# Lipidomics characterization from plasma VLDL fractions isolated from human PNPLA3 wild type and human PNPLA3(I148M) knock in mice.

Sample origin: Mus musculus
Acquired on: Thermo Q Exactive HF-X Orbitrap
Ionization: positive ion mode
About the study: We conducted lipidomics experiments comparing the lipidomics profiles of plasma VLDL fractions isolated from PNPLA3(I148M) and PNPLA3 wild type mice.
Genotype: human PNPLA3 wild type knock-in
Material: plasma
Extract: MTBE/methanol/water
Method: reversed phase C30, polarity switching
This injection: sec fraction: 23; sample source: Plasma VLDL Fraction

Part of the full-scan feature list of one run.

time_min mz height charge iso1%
14.18 798.6007 2.1e5 1 67
14.18 297.1670 1.9e5 - -
14.18 256.0869 1.6e5 - -
14.18 323.2189 1.5e5 - -
14.18 251.2230 1.4e5 - -
14.18 719.6502 1.4e5 - -
14.18 850.5552 1.4e5 - -
14.18 372.2801 1.3e5 - -
14.18 551.2408 1.3e5 - -
14.18 338.2174 1.3e5 - -
14.20 226.1743 5.7e5 - -
14.20 740.5785 2.0e5 - -
14.20 341.1932 1.9e5 - -
14.20 751.6332 1.7e5 - -
14.20 302.3052 1.3e5 - -
14.21 726.6112 1.9e5 - -
14.21 369.2977 1.7e5 - -
14.21 271.1763 1.6e5 - -
14.21 293.2086 1.4e5 - -
14.21 270.1559 1.4e5 - -
14.21 295.2241 1.3e5 - -
14.23 267.1569 1.4e5 - -
14.23 679.6347 1.3e5 - -
14.23 228.1167 1.2e5 - -
14.26 315.1224 1.4e5 - -
14.26 258.1561 1.4e5 - -
14.26 293.2697 1.2e5 - -
14.27 783.6373 3.0e5 1 58
14.29 432.2806 1.5e5 - -
14.29 639.4961 1.3e5 - -
14.29 356.2851 1.2e5 - -
14.30 634.5409 6.5e5 1 36
14.30 228.1456 1.5e5 - -
14.30 343.2243 1.4e5 - -
14.30 408.3319 1.4e5 - -
14.30 202.1436 1.2e5 - -
14.30 576.5565 1.2e5 - -
14.30 279.1574 1.2e5 - -
14.32 337.1607 1.2e5 - -
14.33 513.4197 1.6e5 - -
14.33 790.5890 1.3e5 - -
14.33 266.1473 1.3e5 - -
14.33 339.0513 1.2e5 - -
14.35 537.3950 3.2e5 1 32
14.35 266.1727 1.7e5 - -
14.35 323.1826 1.7e5 - -
14.35 257.1359 1.5e5 - -
14.35 266.2225 1.3e5 - -
14.35 241.0696 1.3e5 - -
14.36 223.0699 1.6e5 - -
14.36 302.2336 1.2e5 - -
14.37 532.4395 2.2e5 - -
14.37 659.6044 1.9e5 - -
14.37 207.1492 1.2e5 - -
14.39 759.6732 2.9e5 - -
14.39 297.2033 1.8e5 - -
14.39 443.1830 1.7e5 - -
14.39 437.3605 1.6e5 - -
14.39 430.3641 1.4e5 - -
14.39 875.7561 1.3e5 - -
14.40 786.6842 2.7e5 - -
14.40 757.6219 2.5e5 - -
14.40 725.6878 2.4e5 - -
14.40 746.6596 2.3e5 - -
14.40 705.5908 2.1e5 - -
14.40 814.7146 1.8e5 - -
14.42 202.6517 4.3e5 - -
14.42 202.8964 3.1e5 - -
14.42 424.7775 2.1e5 - -
14.42 313.1982 1.8e5 - -
14.42 255.1450 1.3e5 - -
14.42 726.4630 1.3e5 - -
14.42 859.7623 1.2e5 - -
14.43 381.1493 1.7e5 - -
14.43 226.1298 1.6e5 - -
14.43 455.3774 1.6e5 - -
14.43 295.2128 1.4e5 - -
14.45 202.6456 5.8e5 - -
14.45 559.5177 3.1e5 - -
14.45 202.9024 2.1e5 - -
14.45 758.6258 1.5e5 - -
14.45 365.1923 1.4e5 - -
14.46 537.5357 4.5e5 - -
14.46 745.6560 4.2e5 - -
14.46 810.5298 3.4e5 - -
14.46 533.5409 1.8e5 - -
14.46 266.1965 1.8e5 - -
14.46 277.2020 1.4e5 - -
14.46 810.4870 1.4e5 - -
14.48 563.5339 1.4e5 - -
14.51 837.6216 5.6e5 1 31
14.51 538.5390 1.6e5 - -
14.51 231.1200 1.3e5 - -
14.52 1041.9286 6.5e5 - -
14.52 1067.9443 3.4e5 - -
14.52 1112.9674 2.8e5 1 77
14.52 1096.9706 2.6e5 1 84
14.52 665.6003 2.1e5 - -
14.52 251.4586 1.9e5 - -
14.52 283.2127 1.6e5 - -
14.52 291.2534 1.5e5 - -
14.52 240.1530 1.4e5 - -
14.52 764.6398 1.3e5 - -
14.52 251.7097 1.3e5 - -
14.54 1158.0130 4.2e5 1 77
14.54 998.8869 2.8e5 1 59
14.54 245.9633 2.7e5 - -
14.54 809.6535 2.4e5 - -
14.54 246.2141 1.8e5 - -
14.54 542.4267 1.5e5 - -
14.54 452.3583 1.2e5 - -
14.55 245.9711 1.9e5 - -
14.55 1054.9308 1.6e5 - -
14.56 1003.8415 5.5e5 1 69
14.56 981.8608 4.1e5 1 78
14.56 1069.9446 4.0e5 1 48
14.56 1085.9604 2.4e5 - -
14.56 224.7823 1.8e5 - -
14.56 719.6504 1.6e5 - -
14.56 242.0348 1.5e5 - -
14.56 546.2856 1.5e5 - -
14.56 1049.9762 1.2e5 - -
14.58 1022.9617 2.1e5 1 81
14.58 962.8942 1.4e5 - -
14.58 1114.9719 1.4e5 - -
14.58 333.2396 1.3e5 - -
14.59 1007.9431 2.9e5 1 95
14.59 1051.9708 2.8e5 1 77
14.61 453.3983 1.7e5 - -
14.62 961.8909 2.3e5 - -
14.62 476.3066 1.4e5 - -
14.62 286.2374 1.2e5 - -
14.64 1048.9755 2.3e5 - -
14.64 787.6733 2.2e5 - -
14.64 246.2427 1.9e5 - -
14.64 748.5238 1.4e5 - -
14.64 392.2878 1.2e5 - -
14.65 875.7563 1.7e5 - -
14.65 770.6900 1.4e5 - -
14.65 766.7169 1.3e5 - -
14.65 248.0453 1.3e5 - -
14.65 409.2550 1.2e5 - -
14.65 293.2697 1.2e5 - -
14.67 814.7156 1.8e5 - -
14.67 252.1448 1.7e5 - -
14.67 725.6880 1.6e5 - -
14.67 393.3330 1.5e5 - -
14.67 293.1721 1.5e5 - -
14.67 271.1764 1.4e5 - -
14.68 412.7776 2.1e5 - -
14.68 274.2014 1.9e5 - -
14.68 743.6780 1.8e5 - -
14.68 668.6175 1.4e5 - -
14.68 331.2089 1.4e5 - -
14.68 714.6591 1.2e5 - -
14.70 740.5789 1.7e5 - -
14.70 876.5709 1.5e5 - -
14.71 679.6350 1.5e5 - -
14.71 338.2173 1.3e5 - -
14.73 560.5249 2.6e5 - -
14.73 747.5236 1.6e5 - -
14.73 726.6118 1.6e5 - -
14.73 452.3583 1.3e5 - -
14.73 689.6434 1.2e5 - -
14.74 585.4772 1.7e5 - -
14.74 550.5393 1.5e5 - -
14.74 645.4984 1.2e5 - -
14.76 223.0699 1.4e5 - -
14.76 267.1930 1.4e5 - -
14.76 665.5992 1.2e5 - -
14.76 228.1168 1.2e5 - -
14.77 647.5588 4.3e5 1 41
14.77 421.3518 1.4e5 - -
14.79 684.5570 3.2e5 1 58
14.79 625.5776 1.7e5 - -
14.80 818.6067 1.6e5 - -
14.82 668.6178 1.2e5 - -
14.90 848.6179 2.3e5 1 64
14.90 315.1225 1.6e5 - -
14.92 240.1899 1.2e5 - -
14.92 714.6596 1.2e5 - -
14.92 239.0801 1.2e5 - -
14.93 744.5545 6.4e5 1 53
14.93 796.6220 1.8e5 - -
14.93 216.1457 1.2e5 - -
14.96 294.9388 1.6e5 - -
14.99 256.1906 1.2e5 - -
15.02 268.1021 1.2e5 - -
15.04 785.2333 2.4e5 1 64
15.05 774.6014 6.6e5 1 50
15.05 309.1305 1.7e5 - -
15.05 240.1899 1.4e5 - -
15.05 229.1047 1.4e5 - -
15.05 251.2230 1.4e5 - -
15.05 209.1649 1.3e5 - -
15.07 313.1618 1.3e5 - -
15.08 836.6172 4.9e5 1 45
15.08 203.1503 1.7e5 - -
15.08 532.5302 1.5e5 - -
15.08 220.9346 1.2e5 - -
15.10 689.6440 1.2e5 - -
15.13 776.5596 6.2e5 1 49
15.15 820.6239 2.9e5 1 62
15.18 201.1598 1.5e5 - -
15.18 256.1907 1.2e5 - -
15.22 660.5570 2.6e5 1 51
15.23 801.6203 1.4e5 - -
15.23 215.1755 1.3e5 - -
15.23 240.1531 1.2e5 - -
15.24 366.1394 1.4e5 - -
15.27 321.2642 1.2e5 - -
15.29 720.5899 3.6e5 - -
15.30 263.1866 1.2e5 - -
15.33 824.6168 6.3e5 1 53
15.33 723.5154 1.3e5 - -
15.35 293.2086 1.2e5 - -
15.38 233.1536 1.5e5 - -
15.38 372.2802 1.2e5 - -
15.41 257.1722 1.8e5 - -
15.44 546.2856 1.3e5 - -
15.44 668.6178 1.2e5 - -
15.45 331.2092 1.2e5 - -
15.47 601.4722 1.3e5 - -
15.53 752.5598 3.2e5 1 50
15.54 335.2191 1.3e5 - -
15.56 838.6329 2.5e5 1 74
15.56 266.1966 1.2e5 - -
15.58 214.1802 1.3e5 - -
15.60 796.6223 4.6e5 1 57
15.60 610.5413 2.2e5 - -
15.60 356.9093 1.2e5 - -
15.60 428.3887 1.2e5 - -
15.62 641.5118 2.5e5 1 49
15.62 732.5477 1.7e5 - -
15.62 239.0802 1.2e5 - -
15.62 390.2980 1.2e5 - -
15.63 393.3337 1.4e5 - -
15.63 256.0869 1.4e5 - -
15.63 790.5888 1.2e5 - -
15.65 1012.9106 1.8e5 - -
15.66 258.1561 1.4e5 - -
15.66 295.2492 1.4e5 - -
15.69 1033.8892 1.7e5 1 72
15.70 343.2243 1.3e5 - -
15.72 1011.9071 2.5e5 - -
15.72 665.5995 1.3e5 - -
15.72 321.2641 1.2e5 - -
15.73 585.4774 1.3e5 - -
15.75 862.6333 1.6e5 - -
15.75 222.1349 1.3e5 - -
15.75 220.9346 1.2e5 - -
15.78 496.3852 1.2e5 - -
15.80 764.6078 1.8e5 - -
15.80 302.3054 1.3e5 - -
15.82 754.5758 4.3e5 1 50
15.82 216.1457 1.3e5 - -
15.84 658.6254 5.4e5 1 38
15.84 772.6223 3.0e5 1 58
15.85 663.5803 6.4e5 1 43
15.85 335.2191 1.4e5 - -
15.85 378.3210 1.4e5 - -
15.87 641.5983 4.0e5 1 50
15.87 276.1190 2.9e5 - -
15.87 621.6298 1.9e5 - -
15.87 643.6107 1.7e5 - -
15.88 309.1673 1.2e5 - -
15.90 632.5830 1.2e5 - -
15.90 392.2878 1.2e5 - -
15.91 268.1021 1.4e5 - -
15.93 420.3320 1.6e5 - -
15.93 414.2699 1.3e5 - -
15.93 430.3645 1.2e5 - -
15.94 748.5221 1.7e5 - -
15.94 209.1649 1.6e5 - -
15.94 786.6873 1.5e5 - -
15.94 770.6906 1.4e5 - -
15.94 723.5153 1.4e5 - -
15.94 437.1934 1.3e5 - -
15.94 746.6618 1.3e5 - -
15.96 299.2581 2.4e5 - -
15.96 240.1706 1.2e5 - -
15.96 747.5238 1.2e5 - -
15.97 570.5475 2.5e5 - -
15.97 279.1574 1.2e5 - -
15.99 346.3331 2.4e5 - -
15.99 211.0926 1.8e5 - -
15.99 626.5141 1.6e5 - -
15.99 726.6103 1.4e5 - -
15.99 551.2411 1.4e5 - -
15.99 759.6749 1.4e5 - -
16.04 240.1531 1.2e5 - -
16.06 730.5753 2.1e5 1 60
16.06 338.2176 1.2e5 - -
16.07 331.2092 1.4e5 - -
16.10 578.6604 1.4e5 - -
16.12 838.6329 4.1e5 1 52
16.13 295.2492 1.3e5 - -
16.13 271.1766 1.3e5 - -
16.16 302.3054 1.2e5 - -
16.18 860.2534 2.9e5 1 65
16.18 297.2034 1.7e5 - -
16.18 885.2677 1.7e5 1 83
16.18 256.0870 1.2e5 - -
16.19 859.2525 3.1e5 - -
16.19 369.3505 1.9e5 - -
16.21 565.5672 6.2e5 1 41
16.21 281.1722 1.4e5 - -
16.21 381.1495 1.3e5 - -
16.22 587.5493 4.9e5 1 42
16.24 251.1254 1.2e5 - -
16.25 535.5024 1.6e5 - -
16.30 392.2880 1.3e5 - -
16.33 814.6326 6.0e5 - -
16.33 261.0658 3.6e5 - -
16.33 339.2139 1.5e5 - -
16.33 202.1438 1.2e5 - -
16.37 815.6353 3.1e5 1 38
16.37 740.5785 1.4e5 - -
16.39 267.1569 1.4e5 - -
16.39 679.6353 1.4e5 - -
16.39 266.1476 1.2e5 - -
16.40 717.5636 2.5e5 1 47
16.40 689.6440 1.3e5 - -
16.42 506.5130 1.7e5 - -
16.42 432.2806 1.5e5 - -
16.42 557.4460 1.4e5 - -
16.42 726.6113 1.3e5 - -
16.42 279.1574 1.2e5 - -
16.43 246.1013 6.3e5 - -
16.43 712.6090 3.7e5 1 46
16.43 255.1450 1.5e5 - -
16.48 264.1812 1.3e5 - -
16.49 588.5563 2.7e5 - -
16.49 311.1446 1.4e5 - -
16.49 265.1322 1.3e5 - -
16.49 277.2020 1.2e5 - -
16.51 369.3513 3.0e5 - -
16.51 245.1720 1.8e5 - -
16.51 585.4773 1.2e5 - -
16.52 506.4727 3.0e5 1 46
16.52 606.5096 2.7e5 1 42
16.52 228.1457 1.4e5 - -
16.52 295.2128 1.3e5 - -
16.52 593.5119 1.3e5 - -
16.54 220.9346 1.3e5 - -
16.55 790.5895 1.5e5 - -
16.63 505.5095 4.2e5 - -
16.63 648.5721 3.8e5 1 45
16.63 610.5196 1.8e5 - -
16.63 429.3189 1.3e5 - -
16.63 261.2424 1.3e5 - -
16.63 212.1758 1.3e5 - -
16.63 282.1174 1.3e5 - -
16.65 804.5927 2.2e5 - -
16.65 802.6325 1.8e5 - -
16.65 241.0697 1.3e5 - -
16.65 987.8946 1.2e5 - -
16.67 343.2455 1.3e5 - -
16.67 748.5217 1.3e5 - -
16.67 726.6110 1.2e5 - -
16.67 256.0870 1.2e5 - -
16.68 360.3238 1.2e5 - -
16.70 773.6532 3.6e5 1 59
16.70 390.2980 1.3e5 - -
16.70 251.2230 1.2e5 - -
16.71 214.0499 1.9e5 - -
16.71 224.7844 1.3e5 - -
16.71 413.3238 1.2e5 - -
16.73 638.5727 3.0e5 1 53
16.73 643.5281 1.7e5 - -
16.73 263.1866 1.2e5 - -
16.73 612.5568 1.2e5 - -
16.74 265.0035 1.7e5 - -
16.76 848.6537 1.2e5 - -
16.77 764.6405 2.5e5 1 63
16.77 335.2192 1.3e5 - -
16.77 689.6444 1.2e5 - -
16.79 338.2175 1.3e5 - -
16.80 769.5959 1.8e5 - -
16.80 264.1811 1.2e5 - -
16.82 218.1082 1.2e5 - -
16.83 270.1559 1.2e5 - -
16.85 281.2336 1.2e5 - -
16.85 534.5443 1.2e5 - -
16.86 732.5474 1.5e5 - -
16.86 248.1868 1.2e5 - -
16.88 799.6693 3.3e5 1 50
16.89 806.6069 3.3e5 1 69
16.90 343.2457 1.4e5 - -
16.90 337.1604 1.2e5 - -
16.92 224.1502 1.8e5 - -
16.92 790.5896 1.3e5 - -
16.92 333.2398 1.2e5 - -
16.92 279.1576 1.2e5 - -
16.93 378.3212 1.4e5 - -
16.96 751.6330 1.4e5 - -
16.96 263.1866 1.2e5 - -
16.98 212.1758 1.2e5 - -
16.98 689.6439 1.2e5 - -
16.99 935.2715 2.0e5 - -
